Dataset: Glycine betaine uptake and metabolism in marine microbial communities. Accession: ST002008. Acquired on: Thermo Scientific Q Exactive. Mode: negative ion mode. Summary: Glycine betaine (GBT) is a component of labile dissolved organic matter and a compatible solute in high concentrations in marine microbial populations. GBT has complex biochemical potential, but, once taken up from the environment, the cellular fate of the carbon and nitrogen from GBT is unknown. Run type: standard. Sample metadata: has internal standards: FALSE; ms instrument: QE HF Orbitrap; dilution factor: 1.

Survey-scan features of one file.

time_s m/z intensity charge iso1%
5 80.9640 8.7e6 - -
5 83.0239 3.7e6 - -
5 86.0236 2.0e6 - -
5 68.0130 1.9e6 - -
5 145.0510 1.6e6 - -
5 82.0286 1.4e6 - -
5 122.0349 1.1e6 - -
5 136.0506 1.1e6 - -
5 72.9919 1.0e6 - -
5 87.0076 1.0e6 - -
5 131.0351 9.8e5 - -
5 98.0235 9.0e5 - -
5 115.0026 8.7e5 - -
5 72.0079 7.7e5 - -
5 96.9589 7.4e5 - -
5 94.9923 7.0e5 - -
5 171.0667 6.9e5 - -
7 85.9984 1.2e7 - -
7 135.9441 1.1e7 - -
7 61.9871 1.1e7 - -
7 137.9396 4.4e6 - -
7 134.8937 3.4e6 - -
7 114.9352 2.8e6 - -
7 88.0392 2.8e6 - -
7 281.2488 2.2e6 - -
7 91.0209 1.5e6 - -
7 112.9845 1.3e6 - -
7 99.9246 1.3e6 - -
7 136.8907 1.1e6 - -
7 277.1447 9.1e5 - -
7 165.0401 8.8e5 - -
7 125.9278 8.5e5 - -
7 161.9128 7.8e5 - -
7 73.0283 7.4e5 - -
7 96.9589 7.1e5 - -
8 75.0076 3.7e6 - -
8 255.2331 2.0e6 - -
8 283.2645 1.3e6 - -
9 156.0117 5.3e6 - -
9 60.0079 3.8e6 - -
11 61.9960 1.0e6 - -
11 60.9824 1.0e6 - -
12 116.9274 3.9e7 - -
13 60.9879 6.0e6 - -
13 145.0511 8.5e5 - -
14 60.9833 1.5e6 - -
14 61.0170 1.1e6 - -
14 60.9672 8.9e5 - -
23 61.0020 6.9e5 - -
26 60.9671 7.3e5 - -
34 106.0400 7.4e6 1 5
34 107.0352 2.1e6 - -
34 132.0557 1.3e6 - -
34 120.0556 8.1e5 - -
34 171.0668 7.1e5 - -
34 91.0290 6.9e5 - -
37 61.0003 1.7e6 - -
37 60.9827 1.3e6 - -
39 60.9959 7.1e6 - -
39 60.9832 1.4e6 - -
39 61.0015 1.0e6 - -
43 60.0080 2.2e6 - -
44 135.9441 3.1e6 - -
46 61.0170 7.8e5 - -
47 106.0400 3.9e6 - -
47 107.0352 1.1e6 - -
52 61.0007 1.6e6 - -
55 60.9832 1.6e6 - -
65 106.0399 3.0e6 - -
70 106.0400 5.7e6 - -
70 61.0005 1.5e6 - -
70 107.0352 1.4e6 - -
70 132.0557 9.1e5 - -
75 135.9442 3.3e6 - -
75 94.9795 7.1e5 - -
76 60.9831 1.5e6 - -
76 61.0010 1.2e6 - -
77 117.9276 1.6e6 - -
79 83.0239 1.2e6 - -
84 106.0399 1.1e7 1 5
84 107.0352 3.1e6 - -
84 132.0557 1.8e6 - -
84 145.0510 1.2e6 - -
84 109.0397 1.2e6 - -
84 91.0290 1.1e6 - -
84 130.0401 9.6e5 - -
84 121.0509 8.8e5 - -
84 120.0557 8.5e5 - -
84 105.0447 8.3e5 - -
84 118.0400 6.9e5 - -
85 60.8696 8.1e5 - -
86 61.0169 8.3e5 - -
97 60.8696 7.8e5 - -
98 106.0400 5.2e6 - -
98 135.9441 3.1e6 - -
98 83.0239 1.5e6 - -
98 60.9830 1.5e6 - -
98 107.0352 1.3e6 - -
98 109.0397 1.0e6 - -
102 61.0012 9.7e5 - -
106 61.0170 7.1e5 - -
109 248.9734 2.5e7 - -
113 60.9830 1.2e6 - -
116 109.0397 1.0e6 - -
117 106.0400 5.6e6 - -
117 83.0239 1.7e6 - -
117 193.0899 1.3e6 - -
117 162.9816 7.8e5 - -
119 107.0352 1.2e6 - -
119 94.9795 7.3e5 - -
119 293.1762 7.1e5 1 15
120 60.9830 1.5e6 - -
121 60.0080 2.1e6 - -
121 199.1700 7.1e5 - -
122 212.0748 5.9e7 1 10
128 60.9958 7.0e6 - -
128 135.9442 3.3e6 - -
128 171.1384 1.6e6 1 10
128 60.9831 1.5e6 - -
128 173.1176 7.6e5 - -
131 60.8696 7.9e5 - -
132 157.1226 8.7e6 1 9
133 106.0400 1.0e7 1 6
133 83.0239 2.4e6 - -
133 107.0352 2.2e6 - -
133 109.0397 1.7e6 - -
133 91.0290 1.4e6 - -
133 82.0399 1.4e6 - -
133 65.0133 1.4e6 - -
133 132.0557 1.2e6 - -
133 145.0510 1.1e6 - -
133 121.0509 6.9e5 - -
137 60.9828 1.3e6 - -
139 207.0119 2.6e6 1 10
139 61.0005 1.4e6 - -
140 143.1069 4.4e6 1 8
141 60.9828 1.3e6 - -
142 60.9879 7.3e6 - -
143 61.0004 1.5e6 - -
148 60.9832 1.3e6 - -
149 129.0911 1.9e6 - -
149 137.9396 1.3e6 - -
152 246.1137 5.9e6 1 15
152 61.0170 8.3e5 - -
158 83.0239 1.5e6 - -
158 60.9830 1.4e6 - -
158 107.0352 1.3e6 - -
158 134.0060 1.2e6 - -
158 109.0397 1.0e6 - -
158 145.0510 7.2e5 - -
158 91.0291 7.0e5 - -
160 115.0754 1.3e7 1 7
160 91.0209 1.2e7 1 4
160 178.0538 2.1e6 - -
160 451.3296 1.6e6 1 27
160 569.2655 1.3e6 - -
160 513.3295 6.9e5 - -
161 131.0704 1.3e6 - -
161 74.9896 1.0e6 - -
161 173.1177 8.0e5 - -
162 225.1607 1.5e7 1 11
162 237.1244 1.2e6 1 13
164 60.9831 1.5e6 - -
164 106.0400 5.0e6 - -
164 107.0352 1.3e6 - -
164 132.0557 9.7e5 - -
164 60.8696 8.8e5 - -
171 61.0002 1.4e6 - -
173 60.9833 1.4e6 - -
174 61.9871 3.2e6 - -
177 61.0169 1.0e6 - -
178 106.0400 6.4e6 1 4
178 107.0352 1.7e6 - -
178 109.0397 1.1e6 - -
178 132.0558 1.1e6 - -
178 91.0290 7.4e5 - -
186 60.9829 1.4e6 - -
192 60.9832 1.3e6 - -
194 60.9958 7.1e6 - -
199 61.0013 1.3e6 - -
199 60.9830 1.2e6 - -
203 60.9832 1.3e6 - -
205 60.0080 1.9e6 - -
205 80.9640 1.0e6 - -
207 132.0557 1.3e6 - -
207 120.0557 7.1e5 - -
208 106.0400 6.8e6 1 5
208 75.0076 2.3e6 - -
208 107.0351 1.7e6 - -
212 137.9396 1.4e6 - -
216 60.9827 1.5e6 - -
217 107.0352 1.1e6 - -
217 60.9830 8.0e5 - -
218 61.0005 1.5e6 - -
223 135.9442 2.9e6 - -
229 106.0400 4.6e6 - -
229 107.0352 1.4e6 - -
231 60.9880 7.0e6 - -
233 60.9833 1.5e6 - -
234 106.0400 3.6e6 - -
234 109.0397 8.0e5 - -
235 61.9871 2.0e6 - -
235 83.0239 1.3e6 - -
241 60.9828 1.4e6 - -
242 60.8695 8.8e5 - -
247 60.9879 6.8e6 - -
249 60.9831 1.4e6 - -
250 107.0352 1.1e6 - -
253 60.8695 7.0e5 - -
254 60.0080 1.8e6 1 10
256 60.9827 1.2e6 - -
256 61.0170 8.1e5 - -
262 60.9832 1.4e6 - -
264 135.9442 2.5e6 - -
266 61.0005 1.5e6 - -
267 106.0400 5.5e6 1 7
267 83.0239 1.2e6 - -
267 145.0511 8.6e5 - -
267 132.0557 6.9e5 - -
268 107.0352 1.6e6 - -
268 109.0396 1.2e6 - -
268 61.0013 9.6e5 - -
268 126.9039 7.9e5 - -
268 65.0134 7.2e5 - -
268 82.0399 6.9e5 - -
271 60.9833 1.5e6 - -
275 126.9040 1.7e6 - -
275 60.8695 7.1e5 - -
277 61.9871 4.7e6 - -
277 61.0018 9.4e5 - -
285 61.0015 1.2e6 - -
285 209.9488 9.8e5 - -
286 61.9871 1.8e7 - -
287 106.0400 4.1e6 1 8
287 83.0239 1.4e6 - -
288 146.9651 1.2e6 - -
290 60.0080 1.9e6 1 11
290 60.8696 8.0e5 - -
291 60.9831 1.4e6 - -
293 109.0397 7.2e5 - -
296 93.0002 1.1e6 - -
302 60.9831 1.4e6 - -
305 60.8696 8.5e5 - -
313 116.9275 3.1e6 - -
316 106.0400 4.1e6 1 5
316 61.0006 1.5e6 - -
316 107.0352 1.1e6 - -
323 60.0080 2.0e6 - -
325 60.9831 1.6e6 - -
326 61.0169 8.3e5 - -
327 61.0015 9.2e5 - -
328 60.9833 1.4e6 - -
331 60.9879 7.2e6 - -
331 60.9830 1.4e6 - -
332 61.9871 2.1e6 - -
335 107.0352 9.9e5 - -
337 166.0536 9.5e5 - -
340 114.9352 7.7e5 - -
341 106.0400 3.8e6 1 8
341 83.0239 1.4e6 - -
341 109.0397 9.4e5 - -
342 60.9830 1.4e6 - -
342 60.8695 7.3e5 - -
350 116.9275 3.0e6 - -
350 337.9064 1.1e6 - -
351 94.9796 2.3e6 - -
352 60.9835 1.3e6 - -
357 60.9832 1.5e6 - -
358 60.9958 7.1e6 - -
358 116.9275 2.6e6 - -
363 83.0239 1.2e6 - -
363 109.0397 7.7e5 - -
365 106.0400 5.1e6 1 6
365 107.0352 1.5e6 - -
365 132.0558 1.0e6 - -
366 61.0007 1.7e6 - -
368 60.9831 1.4e6 - -
375 60.9833 1.4e6 - -
379 106.0400 9.2e6 - -
379 107.0352 2.3e6 - -
379 132.0558 1.7e6 - -
379 91.0291 9.1e5 - -
379 145.0511 8.6e5 - -
379 120.0557 8.2e5 - -
379 105.0447 7.5e5 - -
379 121.0509 7.4e5 - -
379 60.8696 7.0e5 - -
386 60.9827 1.4e6 - -
391 116.9275 3.1e6 - -
391 89.0233 7.8e5 - -
392 60.9958 6.7e6 - -
393 106.0400 6.0e6 1 6
393 83.0239 1.7e6 - -
393 107.0352 1.3e6 - -
393 109.0396 1.2e6 - -
393 61.0171 8.8e5 - -
393 132.0558 7.3e5 - -
395 60.9829 1.4e6 - -
398 61.0005 1.5e6 - -
399 116.9275 2.6e6 - -
405 60.9830 1.5e6 - -
408 61.0003 1.4e6 - -
420 60.9832 1.4e6 - -
423 60.9958 7.1e6 - -
424 60.9831 1.5e6 - -
424 61.0018 7.2e5 - -
427 60.9671 6.9e5 - -
427 61.9871 2.5e6 - -
428 106.0400 4.2e6 - -
428 116.9275 2.6e6 - -
428 83.0239 1.6e6 - -
428 107.0352 1.5e6 - -
428 61.0168 9.3e5 - -
428 145.0511 7.5e5 - -
428 91.0291 7.3e5 - -
429 60.0080 2.0e6 - -
429 132.0557 7.1e5 - -
429 61.0172 7.0e5 - -
431 60.9830 1.4e6 - -
436 106.0400 3.5e6 - -
437 61.0004 1.5e6 - -
439 60.9826 1.2e6 - -
442 116.9275 3.0e6 - -
442 61.0013 1.3e6 - -
446 124.9904 4.5e6 - -
446 60.9831 1.4e6 - -
447 106.0400 4.2e6 1 6
447 107.0352 1.5e6 - -
447 132.0557 8.3e5 - -
448 61.0169 7.5e5 - -
453 109.0397 1.2e6 - -
455 60.9879 5.5e6 - -
455 60.9829 1.4e6 - -
459 60.0080 2.0e6 - -
460 60.9836 1.4e6 - -
461 61.0004 1.3e6 - -
461 107.0352 1.2e6 - -
467 60.9833 1.4e6 - -
470 303.6815 1.8e6 - -
470 132.0558 8.0e5 - -
471 178.8435 3.6e6 - -
471 107.0352 1.6e6 - -
471 145.0511 7.4e5 - -
473 61.0004 1.4e6 - -
473 262.7388 9.0e5 - -
473 264.7368 8.7e5 - -
473 128.0343 7.8e5 - -
476 107.0352 1.5e6 - -
477 80.9157 3.3e7 - -
477 78.9177 2.9e7 - -
477 142.9163 5.4e6 - -
477 140.9184 4.6e6 - -
477 61.0007 1.5e6 - -
477 180.8415 3.3e6 - -
477 182.8244 2.5e6 - -
477 180.8264 1.2e6 - -
477 184.8224 1.2e6 - -
478 60.9879 7.0e6 - -
479 60.9831 1.6e6 - -
479 305.6795 9.8e5 - -
481 61.0040 1.1e6 - -
484 106.0400 4.7e6 - -
484 109.0396 1.3e6 - -
484 83.0239 1.3e6 - -
484 132.0558 7.6e5 - -
486 60.9830 1.4e6 - -
490 60.9833 1.4e6 - -
495 60.9958 7.0e6 1 3
500 61.0004 1.4e6 - -
501 60.8695 8.0e5 - -
504 61.1145 8.3e5 - -
504 60.8696 7.7e5 - -
505 80.9640 9.1e5 - -
506 60.9831 1.5e6 - -
508 60.0080 1.8e6 - -
509 83.0239 1.1e6 - -
510 107.0352 1.4e6 - -
514 75.0076 1.8e6 - -
515 74.9926 9.1e5 - -
516 116.9275 1.8e6 - -
518 61.9871 2.0e6 - -
519 60.9832 1.6e6 - -
519 337.9065 7.9e5 - -
520 60.9880 6.6e6 - -
521 61.0006 1.6e6 - -
521 90.9702 7.8e5 - -
524 106.0400 4.7e6 - -
524 107.0352 1.6e6 - -
524 109.0397 1.1e6 - -
524 91.0290 7.5e5 - -
524 145.0511 7.2e5 - -
526 60.9831 1.5e6 - -
527 132.0558 1.1e6 - -
530 169.8333 1.0e6 - -
531 60.8695 8.5e5 - -
532 61.0011 1.1e6 - -
532 167.8360 9.8e5 - -
533 60.9830 1.4e6 - -
539 94.9239 9.9e5 - -
540 60.9830 1.2e6 - -
